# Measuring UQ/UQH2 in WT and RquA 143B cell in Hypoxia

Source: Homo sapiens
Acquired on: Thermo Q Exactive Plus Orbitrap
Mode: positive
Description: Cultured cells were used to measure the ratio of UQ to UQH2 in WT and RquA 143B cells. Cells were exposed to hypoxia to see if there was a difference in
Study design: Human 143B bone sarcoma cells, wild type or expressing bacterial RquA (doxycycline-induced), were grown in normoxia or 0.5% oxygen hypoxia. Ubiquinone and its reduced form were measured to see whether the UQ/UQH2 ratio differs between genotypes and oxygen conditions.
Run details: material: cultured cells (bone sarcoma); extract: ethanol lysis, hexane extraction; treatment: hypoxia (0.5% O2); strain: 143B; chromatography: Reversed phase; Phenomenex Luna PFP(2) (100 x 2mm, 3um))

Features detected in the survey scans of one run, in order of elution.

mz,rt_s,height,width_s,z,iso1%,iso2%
765.596,147,4.3e4,1,-,-,-
714.541,147,8.1e4,5,-,-,-
781.570,147,7.9e4,2,-,-,-
706.334,147,7.1e4,7,-,-,-
843.713,147,5.2e4,4,-,-,-
787.302,147,4.3e4,2,-,-,-
841.707,147,4.8e4,1,-,-,-
760.360,147,1.3e5,4,-,-,-
840.661,147,6.9e4,1,-,-,-
865.645,147,5.8e4,1,-,-,-
731.572,148,8.9e4,1,-,-,-
706.283,148,7.7e4,42,-,-,-
647.455,148,8.2e4,1,-,-,-
680.481,148,4.1e4,1,-,-,-
664.446,148,9.2e4,1,-,-,-
782.457,148,4.2e4,2,-,-,-
733.451,148,4.0e4,4,-,-,-
844.534,148,3.9e4,5,-,-,-
765.595,148,5.5e4,2,-,-,-
817.691,149,1.3e5,1,-,-,-
664.531,149,5.7e4,2,-,-,-
843.694,149,5.1e4,1,-,-,-
714.539,149,7.2e4,8,-,-,-
766.045,149,4.3e4,3,-,-,-
786.299,150,8.8e4,12,-,-,-
868.682,150,3.9e4,1,-,-,-
886.528,150,5.0e4,10,-,-,-
765.595,150,5.0e4,1,-,-,-
841.700,150,5.4e4,2,-,-,-
705.563,150,8.4e4,3,-,-,-
678.540,150,8.1e4,2,-,-,-
828.540,150,6.3e4,1,-,-,-
894.682,150,4.2e4,1,-,-,-
848.668,150,1.2e5,54,-,-,-
717.559,150,8.1e4,3,-,-,-
793.066,150,3.7e4,3,-,-,-
827.683,150,8.3e4,2,-,-,-
852.676,150,8.1e4,4,1,51,-
886.513,150,5.0e4,1,-,-,-
774.036,150,4.4e4,7,-,-,-
788.048,150,3.7e4,2,-,-,-
760.873,150,1.1e5,2,-,-,-
717.567,150,7.8e4,8,-,-,-
741.555,150,6.4e4,3,-,-,-
828.553,150,5.2e4,1,-,-,-
890.676,150,4.0e4,2,-,-,-
840.640,151,7.2e4,2,-,-,-
861.506,151,3.9e4,1,-,-,-
781.567,151,9.1e4,3,-,-,-
892.680,151,6.1e4,45,-,-,-
843.695,151,5.5e4,1,-,-,-
738.533,151,4.1e4,5,-,-,-
888.540,151,5.0e4,2,-,-,-
766.036,151,4.7e4,2,-,-,-
780.052,151,5.7e4,7,-,-,-
705.573,151,7.5e4,1,-,-,-
678.531,151,7.6e4,1,-,-,-
868.673,151,6.0e4,22,-,-,-
828.541,152,7.4e4,1,-,-,-
847.644,152,5.8e4,4,-,-,-
765.592,152,5.2e4,1,-,-,-
819.603,152,8.8e4,12,-,-,-
760.216,152,4.9e4,1,-,-,-
870.547,152,3.9e4,2,-,-,-
616.635,152,6.6e4,2,-,-,-
828.548,152,6.2e4,5,-,-,-
761.874,152,5.8e4,7,-,-,-
793.057,152,4.6e4,2,-,-,-
826.676,152,1.4e5,25,1,45,-
849.653,152,5.7e4,9,-,-,-
751.543,152,3.9e4,1,-,-,-
858.610,152,1.1e5,32,-,-,-
743.573,152,7.2e4,8,-,-,-
859.596,152,6.2e4,9,-,-,-
706.332,152,5.1e4,1,-,-,-
710.550,152,4.5e4,20,-,-,-
750.641,152,1.2e5,5,-,-,-
760.356,152,7.9e4,1,-,-,-
852.689,152,7.7e4,2,-,-,-
772.069,152,4.5e4,3,-,-,-
740.557,152,1.5e5,17,-,-,-
731.563,152,1.1e5,5,-,-,-
610.590,152,7.0e4,3,-,-,-
781.561,153,1.2e5,7,-,-,-
723.601,153,3.7e4,5,-,-,-
760.809,153,9.1e4,12,-,-,-
664.530,153,5.6e4,2,-,-,-
625.516,153,3.8e4,11,-,-,-
786.901,153,7.7e4,7,-,-,-
706.794,153,7.2e4,25,-,-,-
841.700,153,5.7e4,11,-,-,-
679.541,153,4.8e4,5,-,-,-
893.678,153,4.8e4,2,-,-,-
765.599,153,4.7e4,1,-,-,-
738.538,153,5.0e4,1,-,-,-
854.560,153,9.8e4,7,-,-,-
741.554,153,6.3e4,9,-,-,-
694.566,153,4.7e4,7,-,-,-
801.670,153,1.5e5,17,-,-,-
846.635,154,5.9e4,10,-,-,-
731.574,154,9.9e4,2,-,-,-
678.531,154,7.3e4,2,-,-,-
831.567,154,6.3e4,9,-,-,-
760.874,154,1.3e5,13,-,-,-
761.819,154,3.8e4,1,-,-,-
817.692,154,1.6e5,23,-,-,-
628.537,154,7.4e4,23,-,-,-
840.664,154,7.4e4,1,-,-,-
829.555,154,3.9e4,3,-,-,-
888.551,154,3.8e4,1,-,-,-
664.448,155,6.9e4,1,-,-,-
633.638,155,4.0e4,3,-,-,-
601.521,155,3.9e4,7,-,-,-
765.549,155,4.8e4,1,-,-,-
774.030,155,4.1e4,2,-,-,-
852.684,155,7.4e4,2,-,-,-
631.622,155,6.5e4,3,-,-,-
664.531,155,4.9e4,4,-,-,-
905.589,155,4.0e4,2,-,-,-
827.673,155,6.2e4,1,-,-,-
860.507,155,5.6e4,9,-,-,-
804.674,155,5.4e4,7,-,-,-
920.704,155,3.7e4,2,-,-,-
788.048,156,4.3e4,4,-,-,-
604.531,156,9.4e4,6,-,-,-
817.711,156,1.5e5,1,-,-,-
750.618,156,1.1e5,1,-,-,-
835.594,156,1.0e5,3,-,-,-
843.696,156,5.7e4,1,-,-,-
859.608,156,4.0e4,2,-,-,-
705.567,156,8.0e4,7,-,-,-
852.693,156,6.4e4,1,-,-,-
835.603,156,9.6e4,1,-,-,-
738.525,156,5.9e4,1,-,-,-
890.675,156,4.2e4,3,-,-,-
889.548,156,3.8e4,2,-,-,-
865.651,156,9.4e4,28,-,-,-
706.745,156,5.5e4,10,-,-,-
870.548,156,4.5e4,8,-,-,-
760.217,157,5.2e4,1,-,-,-
781.045,157,4.1e4,1,-,-,-
888.538,157,4.2e4,1,-,-,-
876.553,157,3.8e4,2,-,-,-
843.714,157,6.8e4,1,-,-,-
840.665,157,6.7e4,1,-,-,-
886.527,157,4.2e4,1,-,-,-
884.603,157,4.2e4,3,-,-,-
802.065,157,4.2e4,1,-,-,-
647.455,157,6.4e4,1,-,-,-
827.676,157,6.1e4,2,-,-,-
664.444,158,5.4e4,1,-,-,-
606.551,158,5.5e4,19,1,37,-
750.620,158,1.1e5,1,-,-,-
866.675,158,1.1e5,18,-,-,-
843.698,158,6.4e4,2,-,-,-
761.874,158,5.3e4,8,-,-,-
765.596,158,5.4e4,3,-,-,-
888.550,158,3.8e4,1,-,-,-
788.053,158,3.7e4,1,-,-,-
835.607,158,9.1e4,2,-,-,-
853.677,158,4.8e4,15,-,-,-
760.356,158,1.3e5,3,-,-,-
731.572,158,9.4e4,6,-,-,-
706.333,158,6.1e4,3,-,-,-
751.543,158,4.6e4,3,-,-,-
804.676,158,4.4e4,2,-,-,-
818.595,158,1.1e5,9,-,-,-
852.673,158,6.5e4,1,-,-,-
779.051,158,4.1e4,2,-,-,-
887.559,159,7.5e4,18,-,-,-
765.607,159,4.0e4,1,-,-,-
827.689,159,7.7e4,1,-,-,-
860.515,159,5.0e4,1,-,-,-
794.065,159,4.1e4,3,-,-,-
673.541,159,3.9e4,5,-,-,-
801.052,159,3.8e4,3,-,-,-
840.647,159,6.9e4,10,-,-,-
865.645,159,7.4e4,2,-,-,-
886.523,159,3.8e4,1,-,-,-
766.042,160,5.0e4,3,-,-,-
793.067,160,4.6e4,2,-,-,-
805.548,160,8.6e4,6,-,-,-
860.506,160,5.6e4,1,-,-,-
788.046,160,3.9e4,1,-,-,-
865.657,160,7.7e4,2,-,-,-
672.541,160,7.7e4,5,-,-,-
786.902,160,6.7e4,4,-,-,-
774.037,160,3.9e4,5,-,-,-
679.543,160,3.9e4,7,-,-,-
860.513,161,5.0e4,3,-,-,-
804.676,161,4.9e4,1,-,-,-
600.609,161,4.1e4,2,-,-,-
751.542,161,4.2e4,1,-,-,-
846.650,161,3.7e4,1,-,-,-
905.598,161,3.9e4,5,-,-,-
779.051,161,3.7e4,2,-,-,-
793.072,161,4.2e4,1,-,-,-
732.902,161,4.1e4,2,-,-,-
888.536,161,4.6e4,1,-,-,-
663.454,161,6.7e4,3,-,-,-
765.595,161,5.6e4,2,-,-,-
846.637,162,5.9e4,2,-,-,-
788.047,162,5.7e4,2,-,-,-
802.065,162,4.5e4,2,-,-,-
775.031,162,4.2e4,4,-,-,-
886.525,162,3.9e4,1,-,-,-
888.546,162,4.9e4,7,-,-,-
852.684,162,7.0e4,2,-,-,-
731.573,162,9.5e4,10,-,-,-
774.036,162,4.8e4,4,-,-,-
890.681,162,3.8e4,1,-,-,-
664.538,162,4.3e4,5,-,-,-
741.555,163,6.3e4,7,-,-,-
679.543,163,3.9e4,5,-,-,-
827.688,163,7.2e4,2,-,-,-
870.550,163,4.1e4,16,-,-,-
706.746,163,4.0e4,7,-,-,-
841.700,163,4.7e4,3,-,-,-
844.533,163,5.6e4,9,-,-,-
780.053,163,4.7e4,13,-,-,-
840.556,163,3.8e4,1,-,-,-
854.563,163,6.4e4,8,1,45,-
772.070,163,4.2e4,7,-,-,-
615.626,163,1.6e5,0,-,-,-
616.637,163,1.1e5,0,-,-,-
860.511,163,5.3e4,6,-,-,-
760.810,163,5.1e4,1,-,-,-
905.595,163,4.3e4,2,-,-,-
847.645,163,3.7e4,2,-,-,-
750.641,164,1.0e5,8,-,-,-
705.570,164,8.4e4,10,-,-,-
782.061,164,3.9e4,1,-,-,-
760.356,164,8.9e4,7,-,-,-
865.656,164,7.6e4,3,-,-,-
859.598,164,5.3e4,5,-,-,-
738.531,164,4.8e4,2,-,-,-
794.073,164,4.3e4,0,-,-,-
694.566,164,4.0e4,2,-,-,-
796.069,164,3.7e4,1,-,-,-
846.635,164,5.2e4,6,-,-,-
761.036,164,4.8e4,5,-,-,-
760.218,164,4.4e4,1,-,-,-
894.686,164,3.9e4,2,-,-,-
886.525,164,3.9e4,1,-,-,-
732.207,164,3.7e4,2,-,-,-
779.051,164,4.1e4,1,-,-,-
835.602,164,1.0e5,6,-,-,-
840.665,164,6.5e4,1,-,-,-
787.491,164,4.9e4,3,-,-,-
865.647,164,8.0e4,1,-,-,-
647.456,165,1.5e5,1,1,53,-
852.676,165,6.6e4,2,-,-,-
680.481,165,4.5e4,3,1,68,-
827.677,165,5.9e4,1,-,-,-
805.558,166,7.0e4,6,-,-,-
827.688,166,6.1e4,3,-,-,-
805.546,166,7.3e4,4,-,-,-
761.359,166,3.8e4,3,-,-,-
786.297,166,7.3e4,1,-,-,-
786.367,166,6.1e4,1,-,-,-
761.875,167,4.1e4,2,-,-,-
760.356,167,7.0e4,4,-,-,-
664.455,167,5.8e4,3,-,-,-
865.648,167,6.8e4,4,-,-,-
732.902,168,3.7e4,1,-,-,-
606.541,168,5.3e4,1,-,-,-
863.648,168,9.0e4,2,-,-,-
840.658,168,6.2e4,2,-,-,-
600.607,168,4.3e4,4,-,-,-
606.550,169,7.2e4,3,-,-,-
843.711,169,5.2e4,6,-,-,-
804.676,169,3.8e4,2,-,-,-
786.298,169,6.7e4,1,-,-,-
738.531,169,3.7e4,6,-,-,-
852.676,170,6.4e4,2,-,-,-
827.675,170,6.0e4,4,-,-,-
604.528,170,8.7e4,13,-,-,-
805.545,170,6.7e4,2,-,-,-
840.652,171,4.6e4,1,-,-,-
613.613,171,5.1e4,1,-,-,-
788.047,171,3.9e4,1,-,-,-
604.614,171,3.7e4,3,-,-,-
786.298,171,6.6e4,1,-,-,-
890.672,171,4.1e4,1,-,-,-
705.565,171,8.2e4,2,-,-,-
664.539,172,4.0e4,4,-,-,-
601.518,172,5.8e4,6,-,-,-
705.576,172,9.0e4,1,-,-,-
758.045,172,3.9e4,2,1,59,-
801.671,172,1.4e5,9,-,-,-
732.825,172,1.3e5,31,-,-,-
842.673,172,1.2e5,3,-,-,-
843.727,172,6.4e4,1,-,-,-
761.875,172,4.6e4,5,-,-,-
698.556,172,4.2e4,6,-,-,-
886.519,172,4.1e4,3,-,-,-
706.746,172,3.8e4,4,-,-,-
849.654,172,5.3e4,16,-,-,-
779.052,172,4.3e4,2,-,-,-
777.661,172,4.2e4,1,-,-,-
751.537,172,4.1e4,2,2,72,-
732.902,172,4.1e4,3,-,-,-
632.636,173,1.7e5,8,1,37,-
761.300,173,5.6e4,9,-,-,-
906.597,173,5.0e4,3,-,-,-
774.038,173,4.2e4,2,-,-,-
905.594,173,3.7e4,2,-,-,-
677.555,173,1.6e5,16,-,-,-
865.655,173,9.5e4,9,-,-,-
805.561,173,5.4e4,3,-,-,-
890.669,173,4.2e4,1,-,-,-
818.594,173,9.4e4,7,-,-,-
750.618,173,8.5e4,2,-,-,-
631.620,174,8.5e4,2,-,-,-
633.635,174,6.3e4,1,-,-,-
738.528,174,3.7e4,2,-,-,-
827.687,174,6.3e4,2,-,-,-
843.698,174,4.7e4,1,-,-,-
805.550,174,7.2e4,1,-,-,-
765.598,174,5.0e4,5,-,-,-
853.678,174,4.7e4,3,-,-,-
819.605,174,7.2e4,15,-,-,-
732.902,174,4.4e4,2,-,-,-
793.067,174,3.9e4,0,-,-,-
827.675,175,5.5e4,2,-,-,-
876.553,175,4.5e4,3,-,-,-
854.552,175,3.7e4,2,-,-,-
840.655,175,6.5e4,3,-,-,-
860.514,175,5.2e4,13,1,75,-
761.875,175,4.0e4,2,-,-,-
629.549,175,9.6e4,7,-,-,-
786.298,175,8.9e4,1,-,-,-
846.640,175,5.4e4,3,-,-,-
714.537,175,3.9e4,11,-,-,-
732.773,175,8.2e4,35,-,-,-
743.570,175,6.7e4,8,-,-,-
679.548,175,5.4e4,10,-,-,-
684.204,175,4.0e4,7,-,-,-
844.532,176,5.2e4,8,-,-,-
835.602,176,1.0e5,4,-,-,-
761.302,176,5.3e4,1,-,-,-
780.054,176,5.0e4,7,-,-,-
732.337,176,1.3e5,7,-,-,-
750.617,176,1.1e5,2,-,-,-
706.282,176,5.4e4,4,-,-,-
732.207,176,5.0e4,2,-,-,-
846.652,176,4.6e4,1,-,-,-
854.563,176,5.2e4,7,-,-,-
750.641,176,1.0e5,7,-,-,-
664.452,176,6.2e4,2,-,-,-
843.702,176,5.6e4,0,-,-,-
805.562,176,5.4e4,2,-,-,-
760.218,176,4.4e4,2,1,62,-
842.676,176,1.3e5,6,-,-,-
760.875,176,1.0e5,3,1,41,-
777.540,176,9.5e4,7,-,-,-
765.526,176,5.9e4,2,-,-,-
894.688,176,4.2e4,3,-,-,-
905.598,176,3.7e4,3,1,87,-
849.655,176,5.6e4,3,-,-,-
827.688,176,6.6e4,2,-,-,-
840.657,177,6.0e4,3,-,-,-
786.298,177,7.6e4,2,-,-,-
843.714,177,5.9e4,3,-,-,-
779.050,177,5.0e4,6,-,-,-
678.551,177,1.1e5,7,-,-,-
852.686,177,7.6e4,5,-,-,-
606.550,177,6.7e4,10,1,38,-
706.795,177,4.9e4,2,-,-,-
706.282,177,4.2e4,1,-,-,-
788.048,177,4.0e4,6,-,-,-
738.531,177,4.4e4,6,-,-,-
890.671,177,4.1e4,2,-,-,-
604.534,177,8.0e4,7,-,-,-
865.646,178,7.9e4,2,-,-,-
732.902,178,4.7e4,3,-,-,-
827.679,178,6.8e4,1,-,-,-
786.367,178,6.2e4,1,-,-,-
765.609,178,4.1e4,4,-,-,-
852.677,178,8.0e4,1,-,-,-
805.554,178,6.8e4,3,-,-,-
772.071,178,4.7e4,3,-,-,-
694.568,178,4.0e4,8,-,-,-
802.068,178,3.7e4,2,-,-,-
841.703,178,5.4e4,19,-,-,-
766.043,179,5.0e4,4,-,-,-
887.557,179,6.7e4,2,-,-,-
861.506,179,3.8e4,3,-,-,-
859.599,179,5.0e4,7,-,-,-
765.543,179,5.1e4,4,-,-,-
827.690,179,6.6e4,2,-,-,-
817.696,180,1.5e5,22,-,-,-
846.634,180,5.3e4,2,-,-,-
852.678,180,8.5e4,2,-,-,-
827.674,180,5.6e4,1,-,-,-
788.049,180,4.5e4,2,-,-,-
777.657,180,3.9e4,1,-,-,-
819.608,180,5.0e4,1,-,-,-
852.682,180,7.8e4,5,-,-,-
786.298,180,6.9e4,1,-,-,-
